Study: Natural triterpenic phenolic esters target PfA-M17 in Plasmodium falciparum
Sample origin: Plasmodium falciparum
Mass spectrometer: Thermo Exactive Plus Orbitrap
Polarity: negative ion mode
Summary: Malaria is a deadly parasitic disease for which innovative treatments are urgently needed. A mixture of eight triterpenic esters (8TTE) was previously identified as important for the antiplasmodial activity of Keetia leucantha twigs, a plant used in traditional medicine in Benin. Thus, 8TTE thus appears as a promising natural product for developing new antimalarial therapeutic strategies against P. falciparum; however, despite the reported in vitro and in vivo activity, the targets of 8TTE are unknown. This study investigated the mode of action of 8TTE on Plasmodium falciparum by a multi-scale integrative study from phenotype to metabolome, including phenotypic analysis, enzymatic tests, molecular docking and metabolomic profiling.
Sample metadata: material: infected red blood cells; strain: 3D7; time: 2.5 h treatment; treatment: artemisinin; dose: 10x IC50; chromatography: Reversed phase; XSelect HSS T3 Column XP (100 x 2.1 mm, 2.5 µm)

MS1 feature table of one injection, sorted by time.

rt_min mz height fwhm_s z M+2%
19.57 271.202 4.2e5 5 - -
19.57 261.123 4.0e5 2 - -
19.57 286.237 3.7e5 7 - -
19.57 329.243 4.1e6 7 1 -
19.57 326.196 2.6e6 11 - -
19.57 413.264 9.7e5 16 - -
19.57 343.224 8.5e5 7 - -
19.57 274.201 7.1e5 6 - -
19.57 334.201 6.2e5 12 - -
19.57 342.209 4.9e5 6 - -
19.57 305.207 4.7e5 4 - -
19.57 281.186 4.3e5 6 - -
19.57 256.227 4.1e5 4 - -
19.58 325.249 1.8e6 7 1 -
19.58 347.232 1.2e6 8 - -
19.58 427.352 7.1e5 7 - -
19.58 431.311 6.0e5 19 - -
19.58 361.225 4.2e5 5 - -
19.58 353.251 3.8e5 4 - -
19.58 267.207 3.8e5 4 - -
19.58 629.451 3.7e5 2 - -
19.59 453.368 1.1e6 8 1 -
19.59 336.217 1.1e6 45 - -
19.59 580.431 9.7e5 7 1 -
19.59 561.389 9.7e5 7 1 -
19.59 373.221 8.6e5 4 - -
19.59 364.211 8.0e5 7 - -
19.59 306.183 7.9e5 7 - -
19.59 549.389 7.9e5 6 - -
19.59 354.214 7.3e5 4 - -
19.59 331.223 6.7e5 7 - -
19.59 285.125 4.8e5 4 - -
19.59 264.159 4.8e5 10 - -
19.59 377.243 4.4e5 47 - -
19.59 293.222 4.4e5 10 - -
19.59 291.206 4.4e5 15 - -
19.60 358.258 3.2e6 8 1 -
19.60 575.404 2.2e6 4 1 -
19.60 316.167 1.7e6 5 - -
19.60 384.238 1.5e6 16 1 -
19.60 594.446 1.5e6 4 1 -
19.60 389.243 1.4e6 6 1 -
19.60 403.258 1.3e6 7 1 -
19.60 341.196 1.1e6 5 - -
19.60 579.399 1.1e6 7 1 -
19.60 507.342 8.5e5 6 - -
19.60 395.254 7.4e5 63 - -
19.60 436.305 6.6e5 4 - -
19.60 357.190 6.3e5 4 - -
19.60 276.196 5.8e5 7 - -
19.60 318.164 5.7e5 4 - -
19.60 523.373 4.4e5 9 - -
19.60 412.316 4.2e5 5 - -
19.60 605.415 3.9e5 3 - -
19.61 563.404 3.0e6 4 1 -
19.61 593.415 2.8e6 4 1 -
19.61 521.357 2.5e6 5 1 -
19.61 589.420 1.7e6 3 1 -
19.61 362.281 8.5e5 9 - -
19.61 387.249 5.8e5 12 - -
19.61 579.472 5.7e5 8 - -
19.61 552.408 4.6e5 4 - -
19.61 579.436 4.1e5 3 - -
19.61 477.331 4.1e5 3 - -
19.61 591.399 4.0e5 6 - -
19.61 454.316 3.9e5 2 - -
19.62 581.415 2.0e6 5 1 -
19.62 577.420 1.9e6 4 1 -
19.62 509.357 1.9e6 6 1 -
19.62 386.253 1.7e6 19 1 -
19.62 565.420 1.5e6 4 1 -
19.62 567.472 5.9e5 5 - -
19.62 464.300 5.6e5 4 - -
19.62 662.472 4.6e5 11 - -
19.62 440.300 4.3e5 5 - -
19.63 424.305 1.4e6 4 1 -
19.63 553.420 1.0e6 4 - -
19.63 430.298 8.1e5 7 - -
19.63 369.246 7.6e5 7 - -
19.63 471.378 7.5e5 10 - -
19.63 438.284 7.4e5 10 - -
19.63 417.332 4.3e5 6 - -
19.63 356.279 3.9e5 5 - -
19.64 440.319 2.7e6 12 - -
19.64 338.232 1.8e6 35 1 -
19.64 350.280 7.5e5 6 - -
19.64 373.225 5.5e5 4 - -
19.64 283.202 5.5e5 6 - -
19.64 542.477 4.9e5 7 - -
19.64 473.216 4.0e5 3 - -
19.64 392.315 3.8e5 4 - -
19.65 440.336 1.9e6 3 1 -
19.65 696.587 8.4e5 6 1 -
19.65 452.336 7.9e5 4 - -
19.65 408.308 6.3e5 6 - -
19.65 304.167 6.0e5 6 - -
19.65 635.534 3.8e5 2 - -
19.66 595.503 3.5e6 5 1 -
19.66 626.545 2.8e6 6 1 -
19.66 597.519 2.6e6 6 1 -
19.66 290.175 1.0e6 6 - -
19.66 680.592 8.1e5 6 1 -
19.66 510.226 7.7e5 5 - -
19.66 704.555 6.6e5 4 - -
19.67 432.329 2.6e6 6 1 -
19.67 611.534 1.6e6 5 1 -
19.67 662.581 1.5e6 5 1 -
19.67 636.529 1.4e6 5 - -
19.67 664.560 9.9e5 4 1 -
19.67 585.519 7.9e5 4 1 -
19.67 593.524 7.4e5 5 1 -
19.67 692.555 7.1e5 6 1 -
19.67 649.550 6.1e5 4 - -
19.67 651.529 4.4e5 3 - -
19.67 640.524 4.2e5 8 - -
19.67 675.599 4.2e5 3 - -
19.67 647.534 4.1e5 3 - -
19.67 537.461 4.1e5 4 - -
19.67 626.518 4.1e5 3 - -
19.68 431.333 1.3e6 6 - -
19.68 555.472 1.0e6 6 1 -
19.68 402.338 8.0e5 5 - -
19.68 678.576 5.2e5 6 - -
19.68 553.456 5.0e5 6 - -
19.68 636.566 4.9e5 3 - -
19.68 473.346 4.4e5 3 - -
19.68 356.315 4.2e5 4 - -
19.68 638.545 4.0e5 5 - -
19.69 627.529 3.3e6 3 1 -
19.69 640.561 1.7e6 3 1 -
19.69 357.311 1.6e6 4 1 -
19.69 427.316 1.6e6 6 1 -
19.69 398.253 1.1e6 12 - -
19.69 386.326 1.0e6 5 - -
19.69 577.492 9.2e5 3 - -
19.69 573.482 7.0e5 6 - -
19.69 485.430 7.0e5 6 - -
19.69 612.527 6.7e5 5 - -
19.69 576.508 6.4e5 4 - -
19.69 676.487 5.9e5 4 - -
19.69 664.488 5.7e5 4 - -
19.69 357.246 4.7e5 20 - -
19.69 710.566 4.6e5 4 - -
19.69 652.561 4.3e5 4 - -
19.69 679.560 4.0e5 3 - -
19.70 373.269 3.1e6 6 1 -
19.70 339.227 2.5e6 6 1 -
19.70 439.352 2.4e6 8 1 -
19.70 349.225 2.1e6 4 - -
19.70 311.233 1.7e6 19 1 -
19.70 328.247 1.6e6 6 1 -
19.70 421.269 1.6e6 6 1 -
19.70 285.217 1.5e6 17 1 -
19.70 403.271 9.8e5 4 - -
19.70 480.342 7.7e5 8 - -
19.70 329.207 6.5e5 4 - -
19.70 351.222 6.3e5 4 - -
19.70 336.194 6.2e5 4 - -
19.70 694.571 5.7e5 5 1 -
19.70 642.540 5.5e5 5 - -
19.70 265.180 5.3e5 4 - -
19.70 610.549 5.2e5 6 - -
19.70 682.498 4.8e5 3 - -
19.70 333.217 4.4e5 16 - -
19.70 394.306 4.1e5 7 - -
19.70 400.316 4.1e5 6 - -
19.70 424.353 4.0e5 6 - -
19.70 526.493 3.9e5 2 - -
19.71 313.249 3.5e6 6 1 -
19.71 342.263 1.2e6 7 - -
19.71 389.316 1.1e6 4 - -
19.71 581.524 5.6e5 3 - -
19.71 396.237 5.1e5 44 - -
19.71 457.399 4.6e5 17 - -
19.71 314.233 1.9e6 7 1 -
19.71 375.248 8.6e5 11 - -
19.71 346.258 4.9e5 10 - -
19.72 608.535 1.7e6 4 1 -
19.73 557.487 3.3e6 4 1 -
19.73 373.233 1.4e6 6 - -
19.73 544.431 1.4e6 4 1 -
19.73 372.257 5.1e5 8 - -
19.73 540.436 4.1e5 3 - -
19.73 481.363 4.1e5 4 - -
19.73 663.504 3.9e5 2 - -
19.74 385.269 3.9e6 19 - -
19.74 317.199 2.2e6 5 1 30
19.74 365.243 2.0e6 16 - -
19.74 514.420 1.8e6 4 1 -
19.74 511.373 1.6e6 5 1 -
19.74 485.394 1.6e6 4 1 -
19.74 530.415 1.5e6 4 1 -
19.74 499.374 1.4e6 5 1 -
19.74 582.446 9.5e5 12 1 -
19.74 540.400 7.7e5 6 - -
19.74 250.180 7.6e5 8 - -
19.74 401.256 6.6e5 6 - -
19.74 544.395 6.4e5 3 - -
19.74 566.451 6.3e5 7 - -
19.74 546.410 6.0e5 4 - -
19.74 497.394 5.9e5 6 - -
19.74 527.368 5.9e5 10 - -
19.74 516.400 5.2e5 5 - -
19.74 510.389 5.1e5 5 - -
19.74 406.279 4.5e5 5 - -
19.74 441.322 3.9e5 11 - -
19.74 319.215 3.7e5 6 - -
19.75 336.199 4.1e6 6 1 -
19.75 525.389 3.3e6 4 1 -
19.75 291.196 2.1e6 5 1 53
19.75 335.203 2.1e6 6 - -
19.75 598.441 1.2e6 5 1 -
19.75 459.342 1.2e6 5 1 -
19.75 596.462 1.1e6 4 1 -
19.75 365.279 1.0e6 7 1 -
19.75 556.431 9.2e5 4 1 -
19.75 477.353 8.7e5 5 - -
19.75 389.301 8.0e5 5 - -
19.75 542.415 8.0e5 4 1 -
19.75 600.457 7.7e5 6 1 -
19.75 508.373 7.2e5 5 - -
19.75 324.253 7.0e5 14 - -
19.75 554.415 5.6e5 5 - -
19.75 528.400 5.5e5 6 - -
19.75 338.269 4.9e5 5 - -
19.75 503.405 4.3e5 9 - -
19.75 527.404 4.0e5 4 - -
19.76 265.191 3.3e6 5 1 -
19.76 531.399 2.8e6 5 1 -
19.76 584.462 8.7e5 6 1 -
19.76 529.384 8.4e5 6 - -
19.76 586.478 6.8e5 4 - -
19.76 570.446 5.4e5 4 - -
19.77 568.430 7.0e5 6 - -
19.77 366.246 4.1e5 20 - -
19.78 483.378 3.6e6 4 1 -
19.78 501.389 2.2e6 5 1 -
19.78 487.410 1.9e6 4 1 -
19.78 515.404 1.5e6 6 1 -
19.78 539.405 5.8e5 6 - -
19.78 387.249 4.2e5 7 - -
19.79 345.238 2.3e6 6 1 -
19.79 279.243 6.7e5 4 - -
19.80 337.248 4.0e6 6 1 -
19.80 341.196 2.7e6 5 1 -
19.80 271.210 1.5e6 7 - -
19.80 564.436 1.1e6 5 1 -
19.80 661.550 7.8e5 5 - -
19.80 451.353 7.6e5 13 - -
19.80 337.212 6.5e5 7 - -
19.80 318.170 5.7e5 5 - -
19.81 369.310 1.5e6 8 1 -
19.81 250.152 7.2e5 4 - -
19.81 306.183 6.4e5 6 - -
19.81 292.203 6.3e5 4 - -
19.81 648.493 3.9e5 5 - -
19.81 654.504 3.8e5 4 - -
19.81 368.290 3.8e5 7 - -
19.82 334.237 3.6e6 6 1 -
19.82 370.214 3.0e6 4 1 34
19.82 256.227 3.0e6 5 1 -
19.82 553.420 1.6e6 4 1 -
19.82 422.289 1.6e6 5 1 -
19.82 567.436 9.9e5 7 1 -
19.82 561.388 8.5e5 5 1 -
19.82 577.420 7.3e5 5 - -
19.82 608.462 4.3e5 9 - -
19.82 592.430 4.1e5 13 - -
19.82 263.164 3.8e5 6 - -
19.83 352.248 4.0e6 11 1 -
19.83 397.305 4.0e6 6 1 -
19.83 283.190 1.7e6 5 1 -
19.83 336.253 1.7e6 7 1 47
19.83 388.231 1.4e6 5 - -
19.83 583.430 1.3e6 6 1 -
19.83 489.368 1.1e6 4 - -
19.83 325.201 1.1e6 6 - -
19.83 535.409 8.2e5 5 1 -
19.83 539.441 7.6e5 4 - -
19.83 387.234 6.1e5 4 - -
19.83 340.259 4.9e5 6 - -
19.83 702.503 4.7e5 7 - -
19.83 562.420 4.6e5 6 - -
19.83 635.461 4.0e5 6 - -
19.83 410.301 4.0e5 20 - -
19.83 633.446 3.9e5 5 - -
19.84 262.180 1.8e6 6 1 -
19.84 652.488 1.6e6 4 1 -
19.84 405.251 1.2e6 8 - -
19.84 650.472 1.0e6 6 1 -
19.84 636.493 9.5e5 6 1 -
19.84 620.460 5.4e5 6 - -
19.84 591.436 4.9e5 6 - -
19.84 651.456 4.5e5 4 - -
19.84 578.451 4.0e5 3 - -
19.85 308.222 1.6e6 10 1 -
19.85 619.467 1.0e6 6 - -
19.85 650.509 6.0e5 4 - -
19.85 676.560 3.9e5 3 - -
19.85 634.477 3.3e6 4 1 -
19.85 379.259 1.4e6 30 1 -
19.85 555.435 7.5e5 4 - -
19.85 638.509 5.3e5 7 - -
19.85 282.198 5.0e5 6 - -
19.86 256.191 3.6e6 7 1 -
19.86 388.269 1.3e6 6 1 -
19.86 321.217 8.0e5 12 - -
19.86 546.425 6.2e5 4 - -
19.86 346.201 6.1e5 6 - -
19.86 622.477 5.4e5 7 - -
19.87 393.347 4.9e5 7 - -
19.88 277.143 2.8e6 5 1 -
19.88 427.316 2.5e6 9 1 11
19.88 383.326 1.5e6 5 1 -
19.88 578.415 8.5e5 5 1 -
19.88 403.271 7.3e5 8 - -
19.88 439.280 6.6e5 48 - -
19.88 372.229 5.4e5 8 - -
19.89 332.186 1.6e6 4 1 -
19.90 306.206 2.7e6 5 1 -
19.90 378.227 2.0e6 5 1 -
19.90 385.306 1.9e6 7 1 -
19.90 295.238 1.9e6 9 1 -
19.90 318.206 1.6e6 5 1 -
19.90 307.202 7.0e5 6 - -
19.90 251.164 3.7e5 13 - -
19.91 415.316 2.7e6 15 1 -
19.91 320.222 2.5e6 7 1 -
19.91 252.160 1.8e6 5 1 -
19.91 364.248 7.2e5 18 - -
19.91 385.225 4.3e5 6 - -
19.91 410.272 4.0e5 21 - -
19.92 392.243 2.6e6 5 1 -
19.92 332.222 1.7e6 6 1 -
19.92 356.279 1.1e6 7 1 -
19.93 470.394 5.3e5 6 - -
19.94 297.217 3.6e6 10 1 -
19.94 386.290 3.1e6 4 1 -
19.94 484.374 1.4e6 6 1 -
19.94 474.389 1.1e6 6 1 -
19.94 357.311 9.4e5 7 1 -
19.94 450.345 7.7e5 5 - -
19.94 293.175 6.2e5 4 - -
19.94 321.212 5.7e5 5 - -
19.94 460.330 3.8e5 6 - -
19.95 408.274 2.3e6 5 1 -
19.95 319.214 1.9e6 4 - -
19.95 348.217 1.2e6 10 1 -
19.95 370.222 1.0e6 7 1 -
19.95 439.352 8.9e5 8 1 -
19.95 359.209 8.1e5 4 - -
19.95 373.261 7.3e5 4 - -
19.95 263.164 6.0e5 5 - -
19.95 267.215 4.2e5 9 - -
19.96 257.165 3.8e6 5 1 -
19.96 399.248 1.6e6 5 1 -
19.97 441.295 1.8e6 13 1 -
19.97 301.212 4.0e5 18 - -
19.97 338.305 3.7e5 4 - -
19.98 402.263 5.0e5 5 - -
19.99 527.431 2.0e6 4 1 -
19.99 302.232 1.8e6 6 - -
19.99 254.211 1.6e6 6 1 -
19.99 335.191 4.6e5 4 - -
19.99 424.342 4.5e5 13 - -
19.99 546.426 3.8e5 5 - -
19.99 360.274 3.8e5 6 - -
20.00 299.188 1.6e6 6 1 36
20.00 333.194 1.3e6 5 - -
20.00 490.363 1.1e6 6 1 -
20.00 524.368 7.4e5 6 - -
20.00 289.212 7.2e5 6 - -
20.00 689.556 4.7e5 4 - -
20.00 387.248 5.0e5 8 - -
20.01 425.337 2.7e6 6 1 -
20.01 548.441 1.4e6 4 1 -
20.01 582.446 1.1e6 4 1 -
20.01 635.545 8.5e5 4 1 -
20.01 441.368 8.1e5 5 - -
20.01 451.280 6.4e5 29 - -
20.02 386.273 8.3e5 10 - -
20.02 652.488 6.0e5 6 - -
20.02 437.264 5.2e5 7 - -
20.02 250.144 4.7e5 11 - -
20.02 441.404 4.4e5 8 - -
20.02 426.296 4.3e5 23 - -
20.02 669.551 4.2e5 4 - -
20.02 366.275 4.0e5 13 - -
20.02 405.232 3.9e5 4 - -
20.03 403.235 1.1e6 7 - -
20.03 550.457 9.6e5 3 - -
20.03 346.239 5.1e5 4 - -
20.03 326.247 5.0e5 4 - -
20.03 390.246 4.4e5 4 - -
20.03 523.409 3.9e5 20 - -
20.04 301.204 2.1e6 4 1 32
20.04 378.263 1.4e6 5 1 -
20.04 455.311 1.4e6 32 - -
20.04 584.462 8.1e5 5 - -
20.04 496.410 6.3e5 7 - -
